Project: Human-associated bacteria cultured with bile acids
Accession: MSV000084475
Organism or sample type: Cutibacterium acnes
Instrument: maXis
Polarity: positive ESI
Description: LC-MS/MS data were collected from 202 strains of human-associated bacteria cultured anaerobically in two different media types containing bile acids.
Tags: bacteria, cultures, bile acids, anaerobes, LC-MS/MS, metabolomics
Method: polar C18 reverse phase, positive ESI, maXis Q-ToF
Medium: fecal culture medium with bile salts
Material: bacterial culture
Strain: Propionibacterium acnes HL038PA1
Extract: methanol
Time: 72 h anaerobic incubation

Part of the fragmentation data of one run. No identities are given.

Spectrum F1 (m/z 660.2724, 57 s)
[97.0288, 8]
[115.0368, 7]
[129.1002, 6]
[133.0474, 4]
[200.1286, 23]
[201.1285, 6]
[210.1110, 7]
[211.0585, 5]
[218.1373, 14]
[228.1223, 18]
[246.1329, 100]
[247.1302, 9]
[264.1442, 17]
[288.1474, 6]
[378.1740, 20]
[510.2189, 5]
[642.2550, 9]

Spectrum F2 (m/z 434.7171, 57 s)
[84.0802, 57]
[86.0605, 71]
[129.0985, 41]
[141.1014, 51]
[144.0864, 39]
[152.0561, 100]
[155.0821, 41]
[171.0748, 51]
[173.1305, 100]
[197.1031, 64]
[201.1226, 49]
[214.1271, 38]
[234.1082, 64]
[242.1136, 55]
[244.1265, 70]
[313.1505, 78]
[384.1845, 37]
[427.2374, 74]

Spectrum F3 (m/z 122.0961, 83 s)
[77.0372, 44]
[78.0349, 6]
[78.9827, 13]
[79.0539, 86]
[90.9489, 7]
[95.0459, 6]
[103.0534, 51]
[104.0070, 5]
[105.0422, 16]
[105.0690, 100]
[106.0722, 19]
[109.0257, 5]
[118.0657, 8]

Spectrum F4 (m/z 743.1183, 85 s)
[105.0686, 23]
[122.0942, 9]
[173.0893, 7]
[191.0356, 4]
[338.1750, 5]
[388.0211, 5]
[433.2269, 4]
[478.0107, 6]
[527.0838, 6]
[533.6205, 5]
[544.1698, 6]
[599.3116, 6]
[622.0305, 100]
[623.0338, 26]
[626.5145, 5]
[644.0119, 4]
[698.3570, 4]

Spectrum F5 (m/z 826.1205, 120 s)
[146.0600, 5]
[188.0698, 23]
[189.0743, 16]
[205.0968, 22]
[280.1172, 8]
[622.0278, 100]
[623.0448, 8]
[624.0300, 5]

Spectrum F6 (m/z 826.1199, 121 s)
[188.0707, 26]
[205.0967, 13]
[622.0275, 100]
[623.0311, 13]

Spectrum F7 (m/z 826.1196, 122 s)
[146.0609, 6]
[188.0703, 41]
[205.0961, 19]
[622.0291, 100]
[623.0312, 13]

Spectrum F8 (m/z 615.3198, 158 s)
[84.0433, 29]
[86.0953, 100]
[101.0694, 28]
[120.0784, 64]
[134.0434, 32]
[136.0744, 63]
[155.0800, 27]
[183.1485, 27]
[247.1299, 83]
[332.7025, 36]
[357.1806, 27]
[414.2339, 38]
[414.7311, 49]
[417.2595, 40]
[492.2573, 33]
[492.7657, 28]
[526.2917, 33]
[559.2953, 29]

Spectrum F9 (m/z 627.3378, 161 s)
[86.0959, 31]
[120.0796, 29]
[136.0748, 80]
[155.0838, 19]
[185.1645, 100]
[213.1594, 90]
[214.1651, 16]
[217.1332, 38]
[261.1209, 23]
[270.1198, 45]
[317.6699, 27]
[376.2200, 18]
[521.2607, 45]
[521.7633, 32]
[522.2647, 20]
[537.2795, 21]
[624.0323, 75]
[627.3464, 17]

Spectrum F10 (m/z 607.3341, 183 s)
[133.0605, 28]
[136.0761, 32]
[159.0895, 13]
[185.1647, 24]
[191.1088, 14]
[213.0865, 12]
[213.1520, 23]
[217.1297, 27]
[230.1120, 100]
[231.1189, 16]
[337.2218, 38]
[338.2306, 16]
[365.2180, 20]
[366.2200, 17]
[366.2459, 14]
[513.2917, 11]
[542.9512, 13]
[594.3236, 12]

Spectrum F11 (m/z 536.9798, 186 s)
[84.0458, 27]
[86.0953, 47]
[130.0641, 49]
[132.0996, 30]
[134.0940, 14]
[143.1177, 37]
[159.0920, 100]
[213.1284, 14]
[231.1747, 16]
[242.1519, 28]
[243.1577, 18]
[298.1206, 23]
[300.1787, 21]
[315.1403, 32]
[355.6992, 25]
[369.1825, 22]
[412.2439, 18]
[468.7776, 13]

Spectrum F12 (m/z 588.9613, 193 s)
[86.0948, 12]
[120.0792, 14]
[136.0744, 28]
[147.0741, 28]
[173.1279, 100]
[174.1313, 15]
[201.1225, 64]
[227.1030, 14]
[235.1425, 16]
[244.1301, 36]
[300.1896, 15]
[361.1884, 12]
[462.7286, 13]
[498.7421, 11]
[512.7647, 18]
[516.2499, 11]
[538.7592, 11]
[587.2889, 25]

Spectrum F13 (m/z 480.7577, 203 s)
[86.0952, 55]
[91.0531, 21]
[116.0176, 14]
[120.0843, 16]
[136.0747, 100]
[137.0782, 19]
[158.1223, 16]
[169.1335, 15]
[181.0957, 38]
[183.1462, 18]
[190.1237, 14]
[292.1269, 49]
[293.1391, 27]
[338.1331, 15]
[410.2372, 20]
[421.1721, 17]
[446.2221, 14]
[469.2521, 18]

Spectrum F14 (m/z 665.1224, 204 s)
[120.0814, 16]
[130.0662, 11]
[147.0775, 13]
[173.1274, 17]
[223.1182, 17]
[226.1194, 17]
[234.1609, 13]
[333.0609, 13]
[341.1824, 12]
[355.0439, 100]
[356.0490, 16]
[385.0554, 20]
[458.7312, 12]
[468.1909, 11]
[509.3702, 13]
[551.3145, 13]
[608.9396, 11]
[638.3548, 14]

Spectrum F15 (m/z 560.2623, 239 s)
[245.1335, 1]
[269.0500, 1]
[337.2539, 1]
[379.2077, 1]
[412.1523, 1]
[412.8604, 1]
[438.2326, 1]
[461.9881, 1]
[490.1869, 1]
[503.2295, 1]
[505.2381, 1]
[519.2270, 1]
[524.2368, 3]
[542.2357, 1]
[554.2449, 2]
[557.2445, 2]
[558.2444, 2]
[560.2627, 100]

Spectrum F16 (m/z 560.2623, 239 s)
[99.9845, 2]
[118.9912, 1]
[209.0968, 1]
[239.1127, 2]
[242.0057, 2]
[272.1687, 1]
[275.1829, 1]
[304.8122, 1]
[310.0705, 1]
[326.8428, 2]
[362.1654, 1]
[387.0586, 1]
[412.1773, 2]
[417.2383, 1]
[496.2538, 2]
[503.2406, 1]
[558.2460, 2]
[560.2632, 100]

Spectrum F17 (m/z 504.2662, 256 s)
[128.9498, 4]
[188.0644, 5]
[210.0213, 5]
[226.9734, 5]
[237.0190, 5]
[272.0559, 4]
[375.2605, 5]
[394.9184, 5]
[400.6789, 7]
[420.1637, 7]
[421.1324, 6]
[450.1093, 4]
[461.2755, 5]
[486.2419, 6]
[487.2553, 8]
[488.2538, 5]
[502.3142, 7]
[504.2626, 100]

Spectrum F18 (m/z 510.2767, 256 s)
[131.0491, 9]
[135.1171, 6]
[144.0421, 6]
[168.0635, 10]
[189.0370, 8]
[209.1168, 10]
[259.9138, 5]
[297.6832, 6]
[314.9369, 6]
[333.0121, 9]
[368.8418, 8]
[370.8716, 6]
[416.9879, 7]
[456.2467, 16]
[490.2351, 7]
[492.2439, 6]
[508.2666, 9]
[510.2792, 100]

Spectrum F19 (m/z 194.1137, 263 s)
[82.9323, 7]
[98.9862, 4]
[107.0495, 44]
[109.0269, 11]
[131.9266, 6]
[134.9435, 6]
[135.0437, 100]
[142.9686, 5]
[148.0756, 7]
[154.9398, 6]
[160.0115, 5]
[163.0356, 8]
[179.0104, 8]
[188.9200, 6]
[194.1162, 11]

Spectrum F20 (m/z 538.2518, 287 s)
[82.9453, 9]
[86.0612, 7]
[140.0633, 8]
[155.0849, 10]
[208.1334, 11]
[229.9701, 9]
[230.8439, 9]
[243.1168, 11]
[248.1302, 8]
[282.9014, 8]
[287.1087, 9]
[347.1418, 12]
[397.0040, 11]
[467.8740, 8]
[502.2390, 12]
[513.4271, 11]
[520.2479, 14]
[538.2505, 100]

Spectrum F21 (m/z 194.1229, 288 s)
[77.0356, 6]
[84.9586, 5]
[101.9476, 5]
[107.0481, 70]
[107.9604, 14]
[135.0430, 100]
[136.0487, 8]
[136.9268, 5]
[147.0688, 9]
[150.1244, 5]
[182.8737, 8]

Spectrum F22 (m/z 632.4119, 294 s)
[337.2517, 4]
[355.2634, 100]
[356.2674, 24]
[357.2684, 4]
[373.2726, 18]
[374.2757, 7]
[431.2753, 22]
[432.2780, 4]
[447.2427, 12]
[448.2481, 6]
[465.2521, 28]
[466.2588, 5]
[483.2615, 4]

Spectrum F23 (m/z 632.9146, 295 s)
[355.2637, 100]
[356.2671, 27]
[373.2716, 15]
[374.2777, 6]
[410.2520, 4]
[431.2762, 32]
[432.2801, 6]
[447.2406, 15]
[448.2426, 9]
[465.2532, 34]
[466.2581, 7]
[483.2624, 9]

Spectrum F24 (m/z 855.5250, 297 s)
[86.0993, 14]
[105.0544, 10]
[137.0774, 10]
[226.9480, 10]
[355.2597, 14]
[363.1699, 14]
[367.7008, 12]
[447.2408, 45]
[448.2407, 18]
[453.2590, 10]
[465.2504, 75]
[466.2558, 29]
[483.2516, 21]
[484.2710, 13]
[485.2604, 10]
[742.1476, 10]
[853.5151, 10]
[855.5289, 100]

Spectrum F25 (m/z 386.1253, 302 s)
[101.0580, 8]
[125.0547, 8]
[145.0739, 8]
[153.0828, 9]
[187.1108, 8]
[229.1070, 100]
[230.1153, 19]
[231.0483, 7]
[245.1089, 8]
[246.1053, 9]
[266.8926, 7]
[285.0727, 10]
[288.9162, 9]
[292.8443, 11]
[296.9013, 7]
[305.1279, 19]
[328.9366, 7]
[332.2294, 8]

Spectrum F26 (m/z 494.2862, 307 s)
[140.9573, 6]
[176.9977, 6]
[217.1351, 11]
[227.0511, 14]
[251.1288, 11]
[297.1006, 11]
[311.0581, 8]
[316.8244, 7]
[351.2778, 8]
[362.9883, 11]
[372.9581, 10]
[406.8687, 9]
[429.2174, 6]
[447.2333, 7]
[451.2573, 6]
[462.1929, 9]
[465.2115, 7]
[494.2890, 100]

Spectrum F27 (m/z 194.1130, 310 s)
[77.0359, 6]
[84.9596, 4]
[86.9756, 5]
[97.0007, 6]
[107.0482, 97]
[108.0484, 11]
[109.9610, 7]
[122.0597, 6]
[135.0442, 100]
[136.0448, 11]
[153.9552, 7]
[154.9371, 6]
[174.0851, 5]

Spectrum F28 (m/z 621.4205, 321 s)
[125.9939, 6]
[228.9699, 8]
[289.9373, 6]
[329.9579, 7]
[353.9615, 6]
[371.9733, 5]
[393.9668, 9]
[413.9767, 8]
[415.9725, 8]
[455.9819, 17]
[457.9913, 9]
[475.9926, 20]
[477.9897, 33]
[540.0075, 100]
[541.0103, 11]
[558.0171, 28]
[559.0292, 6]
[621.4167, 5]

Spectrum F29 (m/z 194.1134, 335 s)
[77.0413, 7]
[84.9586, 8]
[93.9748, 8]
[95.0512, 6]
[105.0694, 6]
[106.0639, 9]
[107.0482, 100]
[107.0738, 6]
[107.1337, 7]
[108.0513, 15]
[109.1033, 6]
[121.0298, 12]
[135.0423, 100]
[136.0465, 9]
[149.0406, 6]

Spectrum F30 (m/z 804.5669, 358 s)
[415.2816, 100]
[416.2847, 19]
[433.2924, 16]
